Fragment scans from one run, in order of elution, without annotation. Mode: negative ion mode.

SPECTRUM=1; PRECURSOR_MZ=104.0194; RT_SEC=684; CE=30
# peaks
83.3438	10000

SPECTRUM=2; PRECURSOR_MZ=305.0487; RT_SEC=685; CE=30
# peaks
174.0241	10000
287.0388	5381
288.0337	4712
175.0189	4226
173.0268	3325
244.9818	2245
220.9827	2109
264.9902	1838
130.0164	1639
262.0382	1591
244.0257	1151
216.9874	1141
261.0436	1107
131.0123	1021
154.9915	944
181.0061	939
201.0132	861
243.0307	828

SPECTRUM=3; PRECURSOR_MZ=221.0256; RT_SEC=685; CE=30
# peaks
175.0190	10000
178.1234	4102
174.0240	3569
154.9916	2330
185.8742	1530
89.0042	1321
131.0123	1283
115.9193	1196
176.0184	1118
137.0004	970
103.9190	819
118.8983	766
92.9947	738
203.0148	713
113.0008	682
180.9899	665
184.8783	653
192.9873	636

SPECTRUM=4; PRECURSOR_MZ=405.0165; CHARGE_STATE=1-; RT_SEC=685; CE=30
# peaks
260.9958	10000
281.0013	8979
240.9878	5869
301.0074	1665
254.9864	1562
284.9796	908
324.9939	891
238.9923	679

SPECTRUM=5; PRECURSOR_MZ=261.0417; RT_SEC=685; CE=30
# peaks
130.0166	10000
131.0122	6128
129.0198	2498
218.0308	2421
217.0356	1713
244.0289	959
261.0432	939
243.0305	921
219.0270	354
220.9829	267
240.9881	261
216.0383	250

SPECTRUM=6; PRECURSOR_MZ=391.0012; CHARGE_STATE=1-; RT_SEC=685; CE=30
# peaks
266.9879	10000
286.9938	2961
216.9874	1384
244.9830	823
115.8826	478
182.8330	476
352.9765	462
65.9911	402

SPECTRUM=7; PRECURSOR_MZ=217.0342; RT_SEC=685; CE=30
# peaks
217.0328	10000
86.0084	704
87.0050	690
172.0277	635
200.0193	363
197.0030	285
199.0223	242
185.1170	164
171.0302	144
144.0313	131
133.0090	117
85.0125	103
152.9959	94
176.9971	83
130.0152	81
131.0123	77
178.9495	63
143.8839	59

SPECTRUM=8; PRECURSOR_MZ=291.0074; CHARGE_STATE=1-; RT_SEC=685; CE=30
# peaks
186.9993	10000
207.0038	6963
131.0120	5366
130.0153	4788
145.0284	3726
204.9881	3704
250.9942	2737
270.9796	2683
230.9883	2280
218.0310	2212
291.0102	1746
144.0314	1583
166.9917	1531
244.0293	1458
180.9899	1428
129.0198	1423
245.0230	1112
129.1659	989

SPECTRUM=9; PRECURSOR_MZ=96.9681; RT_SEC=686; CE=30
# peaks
78.9574	10000
79.9556	625

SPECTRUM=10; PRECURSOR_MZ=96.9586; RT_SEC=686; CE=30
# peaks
96.9584	10000
78.9574	6875
79.9556	529
70.7412	305

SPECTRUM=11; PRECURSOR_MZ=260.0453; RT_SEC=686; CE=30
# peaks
130.0166	10000
129.0198	6260
131.0123	2900
217.0357	2668
243.0304	1431
218.0309	1026
260.0460	922
216.0380	858
242.0350	582
128.0235	504
240.9882	367
174.9973	337
154.9915	282
220.9830	263
192.9899	209

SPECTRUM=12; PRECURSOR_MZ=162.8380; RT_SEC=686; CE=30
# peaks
162.8380	10000
118.9918	1357
142.9910	500
92.9947	280
131.0123	269
89.0042	150
86.9044	134

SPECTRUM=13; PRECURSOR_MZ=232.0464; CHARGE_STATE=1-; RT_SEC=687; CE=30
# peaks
232.0474	10000
87.0051	676
101.0036	642
99.9243	638
190.9915	576
102.0036	568
115.9193	561
210.9992	552
59.0124	380
212.9959	372
192.9924	372
86.0085	321
166.9917	303
173.0010	298
182.9879	272
204.9909	239
102.9997	236
187.9391	226

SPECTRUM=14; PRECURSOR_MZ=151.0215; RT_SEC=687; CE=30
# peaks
105.0157	10000
104.0196	1923
131.0123	1669
92.9275	521
130.0166	503

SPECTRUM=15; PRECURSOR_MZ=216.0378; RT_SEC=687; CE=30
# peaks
216.0384	10000
86.0085	771
153.1270	656
197.0032	530
87.0051	521
171.0302	482
166.9917	467
199.0223	392
185.1170	380
194.9862	330
85.0125	295
130.0166	260
152.9959	236
176.9948	208

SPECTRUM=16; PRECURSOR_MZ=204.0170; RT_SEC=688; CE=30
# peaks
158.0108	10000
159.0083	9902
130.0167	2112
131.0123	1908
157.0151	1318
129.0200	365
174.0241	331
175.0194	303

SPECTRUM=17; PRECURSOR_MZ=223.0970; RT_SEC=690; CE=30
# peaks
223.0981	10000
182.9857	1714
179.1063	1039
202.9934	1036
116.9945	470
187.8707	422
176.9770	410
154.9915	410
185.8742	380
158.9855	264
92.9947	227
186.8757	211
115.9193	180
194.9862	175
108.9897	151
139.0164	149
174.9973	139
61.9723	129

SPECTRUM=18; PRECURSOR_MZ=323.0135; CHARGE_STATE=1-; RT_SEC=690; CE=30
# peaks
219.0055	10000
198.9985	6489
282.9793	4939
192.9898	3228
242.9876	2639
130.9909	2612
216.9874	2507
239.0098	2454
262.9947	2292
254.9864	1366
222.9812	1364
303.0087	974
214.9942	876
303.7705	709
295.3138	641

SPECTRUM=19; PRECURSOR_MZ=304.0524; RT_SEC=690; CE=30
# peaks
174.0241	10000
173.0266	7993
287.0389	6333
286.0414	3438
244.9830	2612
216.9902	2288
175.0193	2174
264.9882	2111
220.9830	2068
130.0166	1964
282.9824	1584
261.0436	1301
243.0307	1232
172.0296	1228
181.0084	1178
223.0002	1039
260.0464	965
178.9927	964

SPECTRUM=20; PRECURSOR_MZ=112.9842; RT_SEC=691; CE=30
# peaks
68.9943	10000
112.9837	414

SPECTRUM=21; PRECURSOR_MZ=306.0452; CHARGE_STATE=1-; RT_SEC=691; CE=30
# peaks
175.0191	10000
174.0240	9038
288.0333	6772
266.9867	3257
287.0390	2544
289.0324	2198
131.0122	1859
262.0379	1660
130.0163	1641
173.0269	1349
216.9904	1311
244.0251	976
261.0396	779
263.0352	776
244.9830	766
264.9882	732
220.9830	682
218.0310	619

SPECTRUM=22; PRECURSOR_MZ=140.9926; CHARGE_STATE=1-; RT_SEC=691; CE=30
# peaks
72.9538	10000
52.1164	8755
85.3032	8486
53.9066	8408
58.8652	8330
50.5622	8223
100.2729	7812
73.3049	7788

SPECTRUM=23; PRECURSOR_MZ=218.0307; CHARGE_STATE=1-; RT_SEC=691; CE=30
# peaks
218.0310	10000
87.0051	754
173.0246	346
172.0276	322
86.0085	239
200.0194	191
201.0158	136
144.0313	116
198.9983	104
131.0123	96
130.0166	74
178.9927	73
145.0284	71

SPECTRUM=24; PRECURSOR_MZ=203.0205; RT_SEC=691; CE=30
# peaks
158.0108	10000
157.0153	3477
130.0166	1885
129.0198	767
182.9880	369
174.0246	237

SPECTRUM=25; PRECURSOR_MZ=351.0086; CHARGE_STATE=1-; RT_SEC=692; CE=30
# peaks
246.9992	10000
226.9921	7251
219.0268	5688
170.9878	3088
207.0241	2639
244.9830	2330
218.0310	2322
187.0164	2299
290.9867	2185
266.9838	1891
289.0286	1674
198.9983	1409
332.0418	1203
310.9926	1188
155.1820	995
85.8755	910
82.0979	793

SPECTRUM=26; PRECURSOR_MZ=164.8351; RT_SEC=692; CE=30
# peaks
164.8353	10000
136.9313	3379

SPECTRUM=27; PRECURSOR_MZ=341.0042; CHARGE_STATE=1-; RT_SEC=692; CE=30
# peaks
236.9968	10000
216.9904	5322
257.0026	1627
300.9926	699
277.0101	636
260.9796	621
240.9882	563
280.9838	500
238.0001	448
232.9823	446
321.0021	444
254.9864	432
252.9900	403
214.9942	371
130.9057	235
97.8868	224

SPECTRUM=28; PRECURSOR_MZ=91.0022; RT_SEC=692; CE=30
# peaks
71.2627	10000
58.2680	3880
78.7992	3823
54.5200	3681
52.1396	3495

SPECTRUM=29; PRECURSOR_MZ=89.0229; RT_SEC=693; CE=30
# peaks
89.0232	10000
77.0232	445
59.0120	429
71.0128	364

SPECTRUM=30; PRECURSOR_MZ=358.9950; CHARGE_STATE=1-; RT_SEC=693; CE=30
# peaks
254.9862	10000
274.9921	1659
278.9886	646
232.9857	519
298.9721	432
314.0318	328
235.0194	282
215.0121	261
318.9986	254
312.1454	222
153.8087	203

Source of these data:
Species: Homo sapiens
Mass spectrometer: Agilent 6545 QTOF
Strain: MDA-MB-231
Material: breast cancer cells
Extract: 80% methanol
Genotype: control (empty vector)
Sample: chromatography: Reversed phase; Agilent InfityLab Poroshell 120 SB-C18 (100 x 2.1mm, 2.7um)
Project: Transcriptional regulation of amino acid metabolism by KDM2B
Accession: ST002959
